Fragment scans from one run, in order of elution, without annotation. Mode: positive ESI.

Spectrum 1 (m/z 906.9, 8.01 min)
mz_array: [217.6, 227.0, 294.9, 362.9, 363.0, 430.9, 469.9, 498.9, 529.9, 566.9, 607.9, 838.8, 902.9, 905.1]
intensity_array: [166, 494, 140, 999, 161, 943, 164, 278, 137, 227, 145, 166, 148, 180]

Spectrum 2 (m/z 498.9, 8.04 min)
mz_array: [54.4, 123.2, 128.4, 130.0, 159.0, 164.9, 184.9, 207.2, 227.0, 294.9, 361.0, 433.3, 496.8, 497.3]
intensity_array: [120, 128, 120, 182, 771, 110, 207, 118, 999, 179, 110, 128, 118, 128]

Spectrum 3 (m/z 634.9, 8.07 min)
mz_array: [89.7, 99.9, 159.0, 206.5, 225.8, 227.0, 229.0, 266.0, 294.9, 362.9, 362.9, 363.9, 430.9, 633.4]
intensity_array: [86, 86, 465, 95, 97, 999, 90, 100, 149, 88, 327, 84, 126, 93]

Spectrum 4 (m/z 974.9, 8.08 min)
mz_array: [221.5, 227.0, 227.0, 294.9, 362.9, 363.9, 389.0, 401.9, 430.9, 469.9, 498.9, 566.9, 702.9, 838.8]
intensity_array: [127, 999, 129, 214, 219, 178, 139, 141, 541, 151, 149, 224, 195, 168]

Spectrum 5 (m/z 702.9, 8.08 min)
mz_array: [159.0, 160.0, 163.2, 227.0, 236.9, 264.9, 266.0, 279.2, 311.0, 355.1, 362.9, 430.9, 582.4, 702.5]
intensity_array: [513, 114, 131, 999, 124, 151, 185, 114, 114, 122, 197, 204, 126, 119]

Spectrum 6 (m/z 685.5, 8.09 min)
mz_array: [57.0, 159.0, 165.1, 215.2, 227.0, 266.0, 271.1, 311.3, 320.9, 354.8, 441.3, 682.1, 685.4, 685.6]
intensity_array: [150, 308, 144, 127, 153, 130, 147, 124, 127, 144, 127, 147, 999, 153]

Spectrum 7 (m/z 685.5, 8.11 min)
mz_array: [91.0, 130.0, 159.0, 179.4, 197.0, 217.0, 227.0, 227.9, 243.9, 269.1, 284.8, 317.0, 360.9, 685.4]
intensity_array: [128, 175, 220, 138, 123, 178, 145, 116, 126, 121, 128, 131, 116, 999]

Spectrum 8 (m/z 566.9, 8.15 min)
mz_array: [52.8, 96.8, 130.0, 158.7, 159.0, 165.0, 218.9, 227.0, 266.0, 294.9, 303.2, 362.9, 363.9, 384.9]
intensity_array: [102, 90, 148, 101, 326, 91, 87, 999, 87, 95, 99, 113, 128, 82]

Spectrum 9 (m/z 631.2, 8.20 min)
mz_array: [91.4, 129.2, 130.0, 159.0, 159.0, 227.0, 272.2, 287.1, 294.9, 362.9, 413.3, 430.9, 557.9, 627.5]
intensity_array: [141, 130, 152, 371, 149, 999, 127, 154, 200, 217, 133, 165, 144, 133]

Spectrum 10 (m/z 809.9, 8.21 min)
mz_array: [89.7, 107.7, 184.1, 227.0, 266.0, 276.6, 362.9, 379.9, 401.9, 430.9, 566.9, 605.9, 660.8, 809.5]
intensity_array: [170, 152, 157, 999, 327, 167, 277, 186, 382, 246, 199, 167, 175, 170]

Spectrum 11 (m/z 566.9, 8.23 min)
mz_array: [107.1, 128.6, 130.0, 159.0, 227.0, 227.0, 228.0, 231.0, 279.0, 287.1, 351.2, 428.9, 478.9, 482.3]
intensity_array: [127, 113, 116, 504, 999, 122, 232, 151, 113, 151, 113, 136, 116, 116]

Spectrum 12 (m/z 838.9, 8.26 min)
mz_array: [109.3, 145.1, 159.0, 160.0, 198.0, 227.0, 228.0, 260.9, 266.0, 294.9, 295.0, 362.9, 430.9, 432.9]
intensity_array: [136, 109, 321, 112, 127, 999, 190, 134, 156, 163, 107, 388, 328, 147]

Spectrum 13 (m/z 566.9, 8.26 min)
mz_array: [48.3, 59.9, 75.2, 120.3, 159.0, 199.0, 199.1, 214.1, 227.0, 228.0, 266.0, 294.0, 294.9, 362.9]
intensity_array: [74, 101, 73, 110, 448, 90, 79, 80, 999, 147, 85, 79, 153, 92]

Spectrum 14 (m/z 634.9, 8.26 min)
mz_array: [67.7, 111.5, 130.0, 143.2, 159.0, 206.7, 227.0, 228.0, 266.0, 294.9, 362.9, 363.9, 375.9, 430.9]
intensity_array: [89, 100, 93, 115, 383, 107, 999, 93, 100, 182, 439, 91, 93, 289]

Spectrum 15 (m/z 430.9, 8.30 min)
mz_array: [55.6, 64.4, 95.1, 130.0, 156.9, 159.0, 184.9, 227.0, 262.0, 309.2, 311.3, 312.3, 383.0, 429.3]
intensity_array: [126, 162, 136, 113, 113, 853, 123, 999, 123, 134, 136, 126, 116, 326]

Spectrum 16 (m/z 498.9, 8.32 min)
mz_array: [57.8, 78.0, 89.3, 92.5, 159.0, 161.7, 195.9, 225.5, 226.1, 227.0, 228.0, 361.1, 363.0, 499.3]
intensity_array: [114, 135, 151, 151, 437, 138, 120, 156, 130, 999, 198, 120, 166, 226]

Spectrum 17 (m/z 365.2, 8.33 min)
mz_array: [62.6, 91.0, 117.0, 159.0, 190.9, 193.1, 209.0, 244.2, 286.9, 300.2, 330.2, 362.2, 363.2, 365.1]
intensity_array: [103, 103, 145, 189, 101, 113, 115, 118, 106, 110, 118, 172, 133, 999]

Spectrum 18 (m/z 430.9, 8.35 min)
mz_array: [64.1, 67.4, 149.3, 153.6, 159.0, 171.7, 227.0, 294.9, 311.3, 365.1, 428.2, 428.3, 429.3, 431.3]
intensity_array: [125, 130, 125, 135, 599, 152, 999, 116, 278, 166, 121, 118, 138, 150]

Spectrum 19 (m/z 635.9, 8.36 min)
mz_array: [83.8, 141.6, 159.0, 174.8, 215.8, 227.0, 228.0, 266.0, 266.0, 294.9, 311.3, 362.9, 430.9, 430.9]
intensity_array: [73, 82, 297, 86, 73, 999, 74, 84, 87, 112, 122, 236, 287, 100]

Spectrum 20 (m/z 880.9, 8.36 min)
mz_array: [135.0, 159.0, 226.9, 266.0, 362.9, 401.9, 401.9, 430.9, 472.9, 605.9, 624.8, 673.9, 705.3, 741.9]
intensity_array: [140, 241, 999, 300, 356, 142, 333, 173, 155, 173, 142, 175, 145, 186]

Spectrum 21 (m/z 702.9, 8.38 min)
mz_array: [159.0, 160.0, 227.0, 266.0, 292.0, 294.9, 362.9, 363.9, 430.9, 498.9, 573.9, 617.8, 631.4, 700.6]
intensity_array: [263, 108, 999, 277, 106, 193, 345, 140, 550, 155, 136, 110, 124, 106]

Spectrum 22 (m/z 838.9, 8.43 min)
mz_array: [227.0, 228.0, 294.9, 361.2, 362.9, 400.2, 430.9, 431.9, 469.9, 498.9, 566.9, 634.9, 702.9, 837.1]
intensity_array: [924, 161, 240, 127, 577, 130, 999, 130, 197, 151, 216, 166, 209, 183]

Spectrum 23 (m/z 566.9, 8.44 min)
mz_array: [57.9, 64.6, 130.0, 154.5, 159.0, 160.0, 227.0, 228.0, 294.9, 362.9, 365.1, 430.9, 485.3, 534.3]
intensity_array: [60, 56, 151, 65, 340, 56, 999, 98, 100, 140, 67, 57, 69, 60]

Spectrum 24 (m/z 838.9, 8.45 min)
mz_array: [112.5, 159.0, 227.0, 266.0, 294.9, 362.9, 401.9, 430.9, 498.9, 566.9, 605.9, 634.9, 702.9, 770.9]
intensity_array: [123, 175, 815, 250, 213, 848, 127, 999, 226, 232, 149, 173, 147, 259]

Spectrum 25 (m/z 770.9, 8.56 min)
mz_array: [95.6, 159.0, 227.0, 252.9, 266.0, 294.9, 362.9, 401.9, 430.9, 498.9, 498.9, 561.5, 744.9, 770.5]
intensity_array: [89, 147, 999, 125, 169, 166, 557, 124, 428, 117, 120, 83, 91, 109]

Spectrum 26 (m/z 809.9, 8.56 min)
mz_array: [171.9, 184.0, 217.0, 226.9, 266.0, 305.0, 333.9, 351.1, 362.9, 401.9, 469.9, 498.9, 537.9, 673.9]
intensity_array: [170, 145, 190, 999, 516, 187, 184, 148, 148, 243, 265, 181, 173, 209]

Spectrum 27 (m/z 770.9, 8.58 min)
mz_array: [159.0, 227.0, 228.0, 266.0, 294.9, 305.0, 362.9, 363.9, 401.9, 430.9, 498.9, 566.9, 725.5, 767.5]
intensity_array: [102, 999, 103, 379, 110, 94, 386, 91, 142, 312, 160, 120, 82, 89]

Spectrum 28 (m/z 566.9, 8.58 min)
mz_array: [159.0, 159.2, 160.0, 200.3, 203.8, 227.0, 228.0, 260.6, 266.0, 302.1, 359.9, 362.9, 430.9, 566.9]
intensity_array: [235, 80, 77, 83, 89, 999, 98, 89, 139, 80, 77, 252, 153, 84]

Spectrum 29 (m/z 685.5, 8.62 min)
mz_array: [99.4, 129.0, 138.1, 141.0, 159.0, 198.0, 213.0, 227.0, 266.0, 305.0, 385.5, 432.0, 617.4, 685.4]
intensity_array: [28, 26, 26, 24, 54, 25, 25, 37, 27, 36, 27, 23, 25, 999]

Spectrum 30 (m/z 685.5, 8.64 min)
mz_array: [60.0, 130.0, 149.0, 159.0, 226.9, 243.9, 266.0, 381.6, 384.2, 443.4, 469.9, 683.1, 685.4, 685.6]
intensity_array: [33, 67, 54, 58, 117, 53, 53, 41, 44, 47, 35, 36, 999, 38]

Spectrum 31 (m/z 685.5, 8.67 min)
mz_array: [130.0, 159.0, 183.1, 198.0, 209.0, 227.0, 231.3, 241.0, 266.0, 313.2, 384.4, 497.7, 582.3, 685.4]
intensity_array: [104, 93, 44, 68, 42, 94, 46, 50, 44, 46, 46, 42, 51, 999]

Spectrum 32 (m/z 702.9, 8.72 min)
mz_array: [82.6, 112.0, 130.0, 159.0, 161.0, 193.5, 227.0, 233.1, 256.1, 261.0, 362.9, 430.9, 700.5, 701.0]
intensity_array: [155, 130, 128, 902, 139, 180, 999, 155, 155, 128, 289, 178, 133, 153]

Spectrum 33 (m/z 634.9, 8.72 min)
mz_array: [87.0, 88.6, 104.2, 131.9, 159.0, 227.0, 235.3, 255.9, 362.9, 429.4, 430.9, 431.9, 488.9, 633.4]
intensity_array: [75, 92, 63, 74, 269, 999, 68, 74, 280, 63, 128, 91, 63, 82]

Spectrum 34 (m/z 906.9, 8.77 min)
mz_array: [146.8, 159.0, 227.0, 266.0, 294.9, 362.9, 401.9, 430.9, 432.9, 498.9, 499.9, 566.9, 770.8, 838.8]
intensity_array: [186, 371, 999, 196, 147, 313, 272, 511, 193, 445, 208, 297, 267, 211]

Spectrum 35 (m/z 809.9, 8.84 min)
mz_array: [83.5, 127.4, 130.0, 133.0, 159.0, 198.0, 227.0, 237.0, 266.0, 333.9, 401.9, 417.3, 605.9, 809.6]
intensity_array: [154, 165, 244, 163, 320, 212, 999, 250, 822, 209, 218, 221, 168, 180]

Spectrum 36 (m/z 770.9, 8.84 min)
mz_array: [64.0, 106.1, 130.0, 148.1, 159.0, 160.0, 198.0, 227.0, 228.0, 362.9, 364.0, 499.2, 603.4, 768.2]
intensity_array: [106, 107, 150, 102, 410, 113, 125, 999, 160, 307, 99, 93, 93, 100]

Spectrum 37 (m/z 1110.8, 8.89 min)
mz_array: [78.6, 130.0, 227.0, 227.1, 238.0, 266.0, 294.9, 362.9, 401.9, 430.9, 432.9, 498.9, 566.9, 702.9]
intensity_array: [156, 182, 999, 147, 167, 214, 266, 309, 219, 245, 165, 205, 245, 179]

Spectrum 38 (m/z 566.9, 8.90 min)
mz_array: [82.6, 130.0, 159.0, 163.8, 172.0, 191.1, 227.0, 227.0, 228.0, 257.0, 283.3, 294.9, 362.9, 430.9]
intensity_array: [62, 119, 286, 70, 62, 62, 999, 78, 73, 69, 62, 67, 209, 93]

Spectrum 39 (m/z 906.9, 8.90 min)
mz_array: [227.0, 266.0, 294.9, 362.9, 363.9, 401.9, 430.9, 469.9, 498.9, 522.9, 566.9, 628.1, 634.9, 702.9]
intensity_array: [616, 312, 233, 766, 275, 199, 999, 156, 224, 150, 760, 153, 440, 196]

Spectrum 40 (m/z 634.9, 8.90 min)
mz_array: [105.8, 159.0, 161.0, 226.9, 227.0, 266.0, 283.3, 283.3, 297.2, 392.1, 435.2, 519.9, 560.9, 632.4]
intensity_array: [140, 567, 140, 120, 999, 175, 120, 120, 135, 126, 137, 132, 132, 123]

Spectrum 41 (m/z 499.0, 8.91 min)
mz_array: [57.9, 59.3, 67.7, 156.7, 159.0, 169.8, 178.5, 181.1, 227.0, 227.4, 228.0, 295.0, 298.9, 413.3]
intensity_array: [101, 88, 128, 124, 396, 101, 103, 103, 999, 90, 98, 90, 101, 113]

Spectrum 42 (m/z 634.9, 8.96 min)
mz_array: [159.0, 159.0, 160.0, 195.9, 204.5, 205.0, 223.8, 227.0, 228.0, 294.9, 348.3, 362.9, 430.9, 633.4]
intensity_array: [228, 66, 67, 61, 62, 59, 64, 999, 64, 59, 69, 324, 94, 77]

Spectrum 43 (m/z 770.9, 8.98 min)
mz_array: [187.5, 227.0, 229.0, 266.0, 294.9, 362.9, 397.1, 401.9, 430.9, 431.9, 469.9, 498.9, 634.9, 767.6]
intensity_array: [143, 972, 134, 357, 214, 999, 153, 143, 695, 238, 126, 262, 197, 168]

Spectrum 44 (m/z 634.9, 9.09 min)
mz_array: [159.0, 183.1, 201.1, 212.5, 227.0, 227.0, 228.0, 229.0, 266.0, 295.1, 352.9, 362.9, 599.4, 631.4]
intensity_array: [825, 136, 133, 177, 999, 139, 197, 133, 209, 127, 136, 133, 136, 127]

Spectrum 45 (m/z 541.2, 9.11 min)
mz_array: [130.0, 148.8, 159.0, 198.0, 203.0, 203.1, 266.0, 282.3, 301.2, 347.0, 357.9, 372.9, 541.1, 541.3]
intensity_array: [152, 114, 129, 118, 131, 101, 107, 190, 105, 99, 103, 112, 999, 101]

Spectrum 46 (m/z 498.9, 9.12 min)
mz_array: [83.7, 108.2, 143.2, 145.0, 150.8, 159.0, 173.1, 205.6, 227.0, 228.0, 295.1, 320.9, 362.9, 419.0]
intensity_array: [133, 153, 125, 150, 133, 897, 136, 141, 999, 255, 130, 136, 153, 125]

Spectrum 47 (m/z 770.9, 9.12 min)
mz_array: [159.0, 216.9, 227.0, 257.0, 266.0, 294.9, 362.9, 430.9, 431.9, 469.9, 498.9, 566.9, 567.9, 767.3]
intensity_array: [125, 137, 999, 114, 112, 170, 442, 646, 108, 195, 204, 216, 137, 116]

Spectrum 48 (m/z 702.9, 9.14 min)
mz_array: [91.0, 121.1, 159.0, 227.0, 250.0, 266.0, 294.9, 314.5, 361.2, 362.9, 430.9, 431.3, 561.4, 701.0]
intensity_array: [71, 63, 204, 999, 67, 160, 147, 79, 70, 519, 245, 66, 71, 67]

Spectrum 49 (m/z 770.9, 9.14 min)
mz_array: [159.0, 227.0, 227.0, 228.0, 266.0, 294.9, 326.0, 362.9, 430.9, 431.9, 498.9, 566.9, 568.9, 702.8]
intensity_array: [326, 999, 228, 190, 195, 210, 150, 663, 901, 155, 220, 328, 185, 200]

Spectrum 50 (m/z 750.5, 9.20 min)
mz_array: [159.0, 218.0, 226.9, 331.1, 333.1, 418.9, 473.2, 631.4, 654.3, 693.4, 709.4, 710.4, 711.4, 712.4]
intensity_array: [138, 114, 130, 195, 124, 106, 142, 146, 159, 309, 999, 329, 463, 162]

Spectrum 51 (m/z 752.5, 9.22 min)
mz_array: [159.0, 227.0, 362.9, 387.2, 677.3, 693.4, 694.4, 695.3, 696.3, 709.4, 710.4, 711.4, 712.4, 713.4]
intensity_array: [221, 258, 152, 183, 144, 229, 134, 207, 140, 999, 737, 775, 223, 225]

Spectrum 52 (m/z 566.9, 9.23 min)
mz_array: [67.5, 70.2, 158.8, 159.0, 161.0, 163.0, 196.1, 226.9, 229.0, 299.1, 309.3, 375.3, 535.3, 550.4]
intensity_array: [140, 126, 105, 365, 137, 121, 115, 999, 126, 118, 137, 132, 191, 129]

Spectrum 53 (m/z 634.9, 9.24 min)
mz_array: [48.4, 91.0, 130.0, 135.0, 157.0, 158.7, 159.0, 160.0, 188.9, 189.7, 190.1, 200.6, 227.0, 362.9]
intensity_array: [135, 130, 485, 124, 121, 138, 590, 150, 121, 133, 144, 121, 999, 203]

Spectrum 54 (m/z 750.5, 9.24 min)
mz_array: [159.0, 227.0, 387.2, 471.2, 473.2, 487.2, 653.3, 693.3, 694.3, 695.4, 709.4, 710.4, 711.4, 712.4]
intensity_array: [221, 149, 133, 143, 179, 144, 135, 292, 202, 195, 999, 589, 707, 141]

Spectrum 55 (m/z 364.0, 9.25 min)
mz_array: [91.0, 94.4, 130.0, 131.4, 159.0, 172.2, 195.1, 209.1, 227.0, 235.4, 297.2, 332.2, 362.2, 362.2]
intensity_array: [287, 192, 205, 221, 999, 197, 205, 192, 573, 233, 192, 180, 184, 373]

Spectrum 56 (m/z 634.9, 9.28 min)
mz_array: [159.0, 161.0, 217.1, 227.0, 228.0, 294.9, 304.9, 360.9, 362.9, 363.9, 430.9, 614.7, 615.6, 631.4]
intensity_array: [323, 77, 56, 999, 63, 75, 59, 69, 181, 56, 177, 60, 61, 69]

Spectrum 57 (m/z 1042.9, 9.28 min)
mz_array: [52.4, 113.4, 159.0, 227.0, 260.0, 266.0, 352.9, 362.9, 430.9, 498.9, 566.9, 605.9, 624.9, 702.9]
intensity_array: [75, 75, 103, 999, 110, 240, 96, 348, 351, 86, 103, 115, 92, 115]

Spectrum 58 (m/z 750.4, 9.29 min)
mz_array: [331.2, 333.1, 471.1, 489.2, 637.3, 693.3, 694.3, 695.4, 696.3, 709.4, 710.4, 711.4, 712.4, 725.5]
intensity_array: [128, 176, 145, 133, 145, 275, 134, 316, 130, 999, 715, 686, 340, 140]

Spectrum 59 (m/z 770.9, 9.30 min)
mz_array: [159.0, 226.9, 266.0, 271.0, 294.9, 305.0, 329.8, 362.9, 363.0, 401.9, 430.9, 498.9, 566.9, 744.6]
intensity_array: [190, 999, 268, 103, 124, 140, 113, 398, 105, 145, 218, 249, 276, 113]

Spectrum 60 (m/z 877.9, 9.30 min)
mz_array: [198.0, 201.0, 227.0, 266.0, 267.0, 271.0, 362.9, 401.9, 430.9, 469.9, 537.9, 566.9, 605.9, 673.9]
intensity_array: [247, 175, 999, 513, 175, 157, 242, 266, 367, 446, 255, 173, 242, 175]

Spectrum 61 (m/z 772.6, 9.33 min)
mz_array: [159.0, 227.0, 228.0, 266.0, 294.9, 322.1, 362.9, 363.0, 430.9, 469.9, 498.9, 537.9, 772.5, 772.6]
intensity_array: [172, 999, 98, 364, 84, 87, 370, 83, 400, 153, 133, 130, 84, 128]

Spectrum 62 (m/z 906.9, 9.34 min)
mz_array: [130.0, 159.0, 226.9, 266.0, 294.9, 362.9, 363.9, 401.9, 430.9, 498.9, 566.9, 605.9, 634.9, 702.9]
intensity_array: [234, 219, 999, 254, 594, 831, 222, 263, 618, 228, 313, 210, 402, 222]

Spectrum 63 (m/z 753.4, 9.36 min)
mz_array: [227.0, 266.0, 305.0, 310.9, 333.2, 360.0, 430.8, 430.9, 643.2, 685.4, 709.4, 710.4, 711.4, 712.4]
intensity_array: [607, 370, 161, 156, 173, 175, 150, 387, 195, 153, 999, 893, 732, 690]

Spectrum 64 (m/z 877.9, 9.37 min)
mz_array: [227.0, 266.0, 305.0, 362.9, 401.9, 402.9, 430.9, 469.9, 498.9, 537.9, 559.5, 605.9, 784.1, 836.1]
intensity_array: [999, 562, 264, 505, 554, 328, 584, 550, 336, 253, 238, 339, 253, 215]

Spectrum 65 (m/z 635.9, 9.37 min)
mz_array: [48.2, 48.5, 130.0, 159.0, 209.7, 227.0, 266.0, 273.9, 283.3, 311.3, 362.9, 430.9, 498.9, 633.9]
intensity_array: [56, 62, 67, 169, 49, 999, 89, 53, 69, 74, 145, 158, 53, 51]

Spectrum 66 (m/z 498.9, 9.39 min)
mz_array: [49.9, 66.1, 91.0, 99.0, 157.1, 159.0, 160.0, 193.2, 213.0, 227.0, 228.0, 292.9, 496.3, 497.4]
intensity_array: [112, 115, 102, 119, 132, 460, 192, 132, 106, 999, 115, 102, 130, 141]

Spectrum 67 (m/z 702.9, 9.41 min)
mz_array: [46.8, 63.1, 66.1, 91.0, 130.0, 159.0, 227.0, 266.0, 268.0, 294.9, 362.9, 364.9, 430.9, 701.0]
intensity_array: [93, 88, 104, 90, 110, 723, 999, 133, 108, 161, 217, 117, 117, 108]

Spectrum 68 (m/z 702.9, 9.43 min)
mz_array: [100.8, 159.0, 211.0, 227.0, 228.0, 229.0, 259.0, 266.0, 294.9, 362.9, 364.9, 430.9, 452.4, 701.0]
intensity_array: [115, 434, 132, 999, 106, 117, 124, 165, 187, 117, 122, 104, 141, 113]

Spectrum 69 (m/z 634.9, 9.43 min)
mz_array: [56.2, 73.9, 103.0, 108.5, 159.0, 164.0, 227.0, 240.0, 266.0, 294.9, 337.1, 362.9, 363.3, 430.9]
intensity_array: [75, 65, 64, 64, 288, 69, 999, 65, 142, 203, 68, 384, 75, 216]

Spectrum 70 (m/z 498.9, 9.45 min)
mz_array: [45.4, 50.6, 64.2, 91.0, 108.6, 135.1, 148.2, 159.0, 159.8, 197.0, 227.0, 227.9, 266.0, 362.9]
intensity_array: [78, 80, 80, 87, 105, 87, 93, 999, 82, 95, 853, 120, 102, 85]

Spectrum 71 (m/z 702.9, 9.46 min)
mz_array: [47.4, 84.0, 91.0, 103.5, 159.0, 166.9, 227.0, 229.0, 269.0, 271.1, 362.6, 362.9, 399.9, 430.9]
intensity_array: [100, 100, 100, 102, 545, 104, 999, 162, 126, 98, 124, 309, 106, 106]

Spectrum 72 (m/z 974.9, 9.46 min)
mz_array: [227.0, 266.0, 294.9, 362.9, 430.9, 498.9, 566.9, 567.9, 633.0, 634.9, 702.9, 770.8, 838.8, 839.9]
intensity_array: [923, 180, 363, 418, 999, 560, 302, 171, 168, 189, 555, 238, 224, 165]

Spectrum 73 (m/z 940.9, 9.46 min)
mz_array: [198.0, 227.0, 266.0, 362.9, 401.9, 430.9, 445.9, 491.9, 498.9, 634.9, 673.9, 702.9, 741.9, 851.5]
intensity_array: [169, 999, 366, 301, 237, 649, 172, 224, 243, 347, 230, 243, 169, 175]

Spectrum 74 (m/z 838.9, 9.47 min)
mz_array: [48.9, 130.0, 159.0, 227.0, 252.9, 266.0, 294.9, 362.9, 430.9, 431.9, 440.9, 470.3, 498.9, 805.8]
intensity_array: [116, 134, 781, 999, 154, 188, 162, 346, 192, 168, 114, 114, 170, 116]

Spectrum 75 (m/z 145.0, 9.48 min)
mz_array: [55.1, 58.0, 67.6, 70.6, 77.3, 99.0, 104.0, 106.0, 117.1, 122.0, 123.0, 124.0, 132.0, 134.0]
intensity_array: [97, 97, 109, 95, 111, 93, 999, 525, 109, 954, 93, 309, 688, 351]

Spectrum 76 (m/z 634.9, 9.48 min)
mz_array: [101.4, 102.1, 116.9, 134.6, 159.0, 163.0, 227.0, 266.0, 299.9, 305.0, 362.9, 363.9, 411.0, 430.0]
intensity_array: [94, 98, 112, 100, 693, 94, 999, 144, 90, 92, 174, 96, 94, 96]

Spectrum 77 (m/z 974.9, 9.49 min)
mz_array: [159.0, 227.0, 362.9, 430.9, 431.9, 469.9, 498.9, 556.8, 566.9, 634.9, 702.9, 702.9, 770.8, 838.8]
intensity_array: [249, 999, 500, 718, 162, 190, 198, 138, 328, 300, 224, 247, 236, 222]

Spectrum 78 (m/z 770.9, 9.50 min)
mz_array: [91.0, 103.3, 157.0, 159.0, 177.8, 196.1, 227.0, 227.9, 255.9, 294.9, 362.9, 430.9, 431.9, 498.9]
intensity_array: [122, 76, 89, 460, 71, 74, 999, 118, 71, 82, 177, 159, 100, 71]

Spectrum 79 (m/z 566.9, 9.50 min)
mz_array: [57.9, 61.8, 72.7, 91.0, 133.2, 159.0, 161.0, 189.0, 217.9, 227.0, 227.2, 362.9, 389.1, 563.3]
intensity_array: [122, 108, 84, 122, 120, 448, 105, 110, 132, 999, 91, 113, 101, 101]

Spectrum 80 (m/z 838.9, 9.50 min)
mz_array: [81.8, 227.0, 266.0, 294.9, 362.9, 430.9, 433.0, 469.9, 498.9, 499.9, 566.9, 634.9, 702.9, 838.8]
intensity_array: [101, 999, 130, 297, 899, 721, 97, 119, 115, 114, 364, 140, 136, 134]

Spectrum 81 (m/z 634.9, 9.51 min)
mz_array: [56.7, 63.2, 71.0, 109.9, 126.5, 139.6, 159.0, 226.3, 227.0, 227.0, 233.9, 245.0, 283.3, 554.3]
intensity_array: [118, 111, 124, 142, 111, 122, 670, 122, 999, 111, 109, 109, 193, 111]

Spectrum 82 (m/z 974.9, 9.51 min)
mz_array: [56.6, 95.7, 159.0, 211.0, 227.0, 266.0, 294.9, 362.9, 428.0, 430.9, 431.9, 498.9, 635.9, 838.8]
intensity_array: [86, 80, 251, 77, 999, 117, 95, 363, 75, 291, 77, 121, 91, 79]

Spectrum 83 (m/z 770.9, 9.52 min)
mz_array: [76.1, 79.2, 91.0, 159.0, 160.0, 227.0, 227.6, 228.0, 266.0, 294.9, 362.9, 389.9, 429.3, 430.9]
intensity_array: [82, 69, 69, 456, 199, 999, 90, 132, 72, 135, 373, 67, 80, 162]

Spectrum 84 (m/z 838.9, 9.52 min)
mz_array: [96.8, 159.0, 227.0, 228.0, 266.0, 294.9, 362.9, 430.9, 469.9, 498.9, 566.9, 634.9, 702.9, 838.7]
intensity_array: [85, 139, 999, 129, 90, 104, 615, 875, 119, 255, 168, 142, 197, 76]

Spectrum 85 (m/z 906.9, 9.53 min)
mz_array: [227.0, 266.0, 294.9, 362.9, 363.9, 430.8, 430.9, 432.9, 498.9, 537.9, 566.9, 634.9, 673.9, 702.9]
intensity_array: [999, 169, 151, 601, 151, 145, 717, 141, 342, 155, 414, 422, 145, 322]

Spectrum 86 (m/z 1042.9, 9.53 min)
mz_array: [159.0, 227.0, 316.6, 362.9, 430.9, 431.9, 498.9, 566.9, 634.9, 635.9, 702.9, 770.8, 773.9, 838.8]
intensity_array: [157, 999, 149, 254, 552, 252, 550, 398, 322, 168, 393, 468, 179, 235]

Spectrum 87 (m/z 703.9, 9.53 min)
mz_array: [63.9, 118.9, 159.0, 163.1, 227.0, 228.0, 229.0, 294.9, 295.0, 362.9, 430.9, 498.9, 566.9, 701.4]
intensity_array: [37, 35, 141, 35, 999, 61, 60, 62, 36, 285, 281, 71, 112, 37]

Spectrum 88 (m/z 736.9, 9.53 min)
mz_array: [64.3, 65.8, 159.0, 198.0, 227.0, 230.9, 266.0, 287.2, 362.9, 365.1, 430.9, 498.9, 566.9, 634.9]
intensity_array: [90, 97, 346, 94, 999, 88, 260, 100, 368, 107, 153, 90, 104, 129]

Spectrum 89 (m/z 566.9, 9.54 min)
mz_array: [52.1, 81.7, 91.0, 102.8, 119.1, 155.6, 159.0, 162.9, 171.1, 225.9, 227.0, 229.0, 364.9, 435.3]
intensity_array: [90, 115, 108, 127, 98, 90, 884, 92, 121, 106, 999, 198, 90, 96]

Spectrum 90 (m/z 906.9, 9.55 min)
mz_array: [227.0, 285.3, 294.9, 362.9, 363.9, 422.9, 430.9, 431.9, 498.9, 566.9, 634.9, 702.9, 703.9, 770.8]
intensity_array: [999, 146, 172, 951, 232, 143, 978, 196, 404, 677, 726, 170, 208, 146]

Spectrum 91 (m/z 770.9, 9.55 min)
mz_array: [51.6, 63.2, 69.9, 91.0, 109.9, 159.0, 198.0, 227.0, 228.0, 268.0, 294.9, 362.9, 430.9, 757.3]
intensity_array: [65, 76, 64, 122, 82, 413, 95, 999, 85, 62, 103, 219, 221, 74]

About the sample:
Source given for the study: LapTop
MS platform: maXis
Study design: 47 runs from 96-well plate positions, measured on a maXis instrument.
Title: LapTop v2
